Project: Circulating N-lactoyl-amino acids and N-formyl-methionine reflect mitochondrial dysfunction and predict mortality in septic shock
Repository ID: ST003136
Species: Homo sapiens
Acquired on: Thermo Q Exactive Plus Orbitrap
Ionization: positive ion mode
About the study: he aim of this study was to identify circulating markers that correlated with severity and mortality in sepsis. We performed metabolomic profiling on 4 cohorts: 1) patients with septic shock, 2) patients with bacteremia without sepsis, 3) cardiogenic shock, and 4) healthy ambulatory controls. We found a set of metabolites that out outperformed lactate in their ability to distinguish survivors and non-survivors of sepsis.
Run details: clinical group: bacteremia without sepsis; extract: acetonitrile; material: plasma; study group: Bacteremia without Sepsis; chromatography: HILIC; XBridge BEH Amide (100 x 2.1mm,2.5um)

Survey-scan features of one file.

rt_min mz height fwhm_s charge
3.30 256.820 7.3e4 19 -
3.30 79.227 7.0e4 11 -
3.32 330.227 3.8e5 13 1
3.32 284.185 3.7e5 16 1
3.32 155.093 1.1e5 12 -
3.32 86.070 6.0e4 13 -
3.34 115.072 4.4e5 7 -
3.36 127.123 1.6e5 7 -
3.36 167.070 6.2e4 10 -
3.36 313.983 6.0e4 20 -
3.38 79.450 1.0e5 5 -
3.40 312.130 5.8e5 9 1
3.40 180.088 1.8e5 10 -
3.40 111.055 1.3e5 59 -
3.40 167.045 6.5e4 6 -
3.40 78.784 5.7e4 6 -
3.40 333.092 5.3e4 6 -
3.42 181.086 9.1e5 10 1
3.42 229.082 3.2e5 9 1
3.42 133.050 1.9e5 10 -
3.42 181.061 1.6e5 12 -
3.42 328.212 1.6e5 10 -
3.42 272.185 1.5e5 13 -
3.42 114.128 1.5e5 10 -
3.42 211.071 1.5e5 7 -
3.42 142.086 1.3e5 9 -
3.42 156.077 1.3e5 10 -
3.42 241.107 1.1e5 9 -
3.42 239.091 9.7e4 11 -
3.42 97.028 8.5e4 10 -
3.42 351.066 7.2e4 7 -
3.42 409.031 6.9e4 4 -
3.42 205.034 6.4e4 20 -
3.42 243.127 6.1e4 10 -
3.42 269.074 5.2e4 7 -
3.42 125.107 3.9e4 11 -
3.44 160.133 3.0e5 10 -
3.44 83.086 2.9e5 5 -
3.44 257.149 2.6e5 12 1
3.44 240.071 2.4e5 31 1
3.44 157.061 1.4e5 10 -
3.44 120.011 1.2e5 32 -
3.44 122.096 1.1e5 16 -
3.44 367.222 8.1e4 9 -
3.44 85.028 6.4e4 10 -
3.44 159.051 5.9e4 9 -
3.44 201.087 4.8e4 9 -
3.44 262.128 4.1e4 9 -
3.44 148.000 3.5e4 34 -
3.46 101.115 3.7e5 5 -
3.46 122.024 1.2e5 9 -
3.46 585.270 9.8e4 8 1
3.46 175.053 7.9e4 10 -
3.48 125.164 4.1e5 5 -
3.48 139.050 3.9e5 10 1
3.48 259.092 3.6e5 9 1
3.48 179.147 1.1e5 5 -
3.48 176.128 1.1e5 5 -
3.48 164.057 4.2e4 10 -
3.48 127.073 3.3e4 8 -
3.51 223.071 1.1e5 9 -
3.51 140.034 6.6e4 10 -
3.51 169.061 5.4e4 10 -
3.51 193.061 4.8e4 9 -
3.51 206.102 3.7e4 8 -
3.53 337.273 8.2e4 9 -
3.55 603.293 5.7e5 5 1
3.55 163.042 4.6e5 10 1
3.55 126.066 4.0e5 6 1
3.55 621.303 3.8e5 5 1
3.55 102.128 2.8e5 8 -
3.55 377.145 1.8e5 9 -
3.55 638.330 1.4e5 5 1
3.55 361.273 1.1e5 11 -
3.55 154.072 1.1e5 11 -
3.55 79.672 7.9e4 14 -
3.55 78.784 7.8e4 10 -
3.55 285.027 6.4e4 9 -
3.55 207.049 6.1e4 10 -
3.55 583.324 5.0e4 4 -
3.55 98.984 4.9e4 10 -
3.55 149.071 3.7e4 19 -
3.55 99.044 3.5e4 15 -
3.57 258.170 4.1e5 21 1
3.57 298.115 3.1e5 9 1
3.57 581.309 1.2e5 5 -
3.57 244.093 1.1e5 10 -
3.57 599.319 1.1e5 6 -
3.57 133.032 8.8e4 9 -
3.57 877.069 3.8e4 24 -
3.59 579.293 3.0e5 5 1
3.59 597.303 2.3e5 6 1
3.59 169.134 5.8e4 6 -
3.59 614.330 5.3e4 6 -
3.59 95.024 3.8e4 31 -
3.59 87.092 3.5e4 16 -
3.61 227.175 4.8e5 6 1
3.61 112.051 2.0e5 9 -
3.61 182.067 1.5e5 9 -
3.61 553.277 1.4e5 5 -
3.61 485.268 1.3e5 6 -
3.61 571.288 9.6e4 6 -
3.61 158.118 8.3e4 10 -
3.61 83.049 6.7e4 19 -
3.61 111.092 6.7e4 56 -
3.61 343.223 6.2e4 6 -
3.61 197.128 4.0e4 10 -
3.61 150.058 3.8e4 15 -
3.61 416.556 3.8e4 13 -
3.61 712.567 3.5e4 23 -
3.63 442.059 6.4e5 20 -
3.63 509.335 3.4e5 5 -
3.63 79.228 2.7e5 19 -
3.63 495.062 2.2e5 16 -
3.63 605.061 2.0e5 18 -
3.63 158.081 1.8e5 16 -
3.63 607.058 1.8e5 24 -
3.63 658.066 1.8e5 23 -
3.63 192.069 9.2e4 15 -
3.63 259.104 8.8e4 8 -
3.63 419.552 8.7e4 16 -
3.63 147.065 5.9e4 9 -
3.63 366.549 5.7e4 11 -
3.63 713.116 4.9e4 18 -
3.63 167.091 4.7e4 10 -
3.63 821.071 4.6e4 9 -
3.63 711.120 4.3e4 9 -
3.63 819.071 4.1e4 19 -
3.63 313.545 4.0e4 18 -
3.63 399.041 3.3e4 14 -
3.65 552.059 4.7e5 24 -
3.65 307.068 3.2e5 5 -
3.65 219.076 2.2e5 6 -
3.65 332.243 1.6e5 9 1
3.65 230.046 1.2e5 24 -
3.65 147.076 1.1e5 10 -
3.65 458.347 9.0e4 5 -
3.65 420.550 6.8e4 10 -
3.65 664.057 6.7e4 23 -
3.65 301.139 6.4e4 8 -
3.65 283.008 5.6e4 8 -
3.65 285.006 5.5e4 6 -
3.65 312.547 5.3e4 20 -
3.65 226.107 5.1e4 34 -
3.65 129.055 4.0e4 14 -
3.65 611.052 4.0e4 23 -
3.65 199.144 3.8e4 21 -
3.65 421.549 3.4e4 18 -
3.65 141.999 3.4e4 8 -
3.65 558.050 3.4e4 20 -
3.65 291.038 3.3e4 20 -
3.65 471.556 3.2e4 11 -
3.67 158.154 4.2e5 5 -
3.67 100.051 3.7e5 9 -
3.67 181.038 3.1e5 20 -
3.67 280.154 1.9e5 9 1
3.67 478.197 1.2e5 8 1
3.67 505.047 1.1e5 18 -
3.67 873.075 9.3e4 19 -
3.67 630.421 8.3e4 6 -
3.67 311.548 7.2e4 16 -
3.67 234.040 7.1e4 23 -
3.67 319.165 6.7e4 6 -
3.67 443.056 5.6e4 16 -
3.67 310.550 4.9e4 13 -
3.67 297.243 3.7e4 11 -
3.70 283.050 4.8e5 21 -
3.70 551.061 2.9e5 19 -
3.70 113.107 1.8e5 6 -
3.70 232.043 1.6e5 21 -
3.70 148.043 1.5e5 6 -
3.70 447.051 1.4e5 15 -
3.70 459.252 1.2e5 5 -
3.70 874.074 1.1e5 18 -
3.70 875.072 9.8e4 15 1
3.70 603.064 9.6e4 24 -
3.70 88.063 7.5e4 27 -
3.70 449.047 6.8e4 13 -
3.70 871.077 5.9e4 20 -
3.70 71.037 5.2e4 23 -
3.70 552.559 4.5e4 10 -
3.70 241.118 4.4e4 12 -
3.70 343.041 4.2e4 20 -
3.72 499.056 8.5e5 24 -
3.72 285.047 8.0e5 23 -
3.72 497.059 6.7e5 24 -
3.72 501.053 6.4e5 24 -
3.72 707.076 5.7e5 24 1
3.72 395.047 5.4e5 20 -
3.72 287.044 5.2e5 21 -
3.72 450.047 4.6e5 19 -
3.72 389.056 4.6e5 19 -
3.72 554.056 3.9e5 18 1
3.72 553.058 3.8e5 23 -
3.72 721.055 3.5e5 24 -
3.72 344.041 3.1e5 20 -
3.72 503.050 3.1e5 15 -
3.72 114.055 3.0e5 18 1
3.72 79.006 2.5e5 21 -
3.72 79.450 2.3e5 20 -
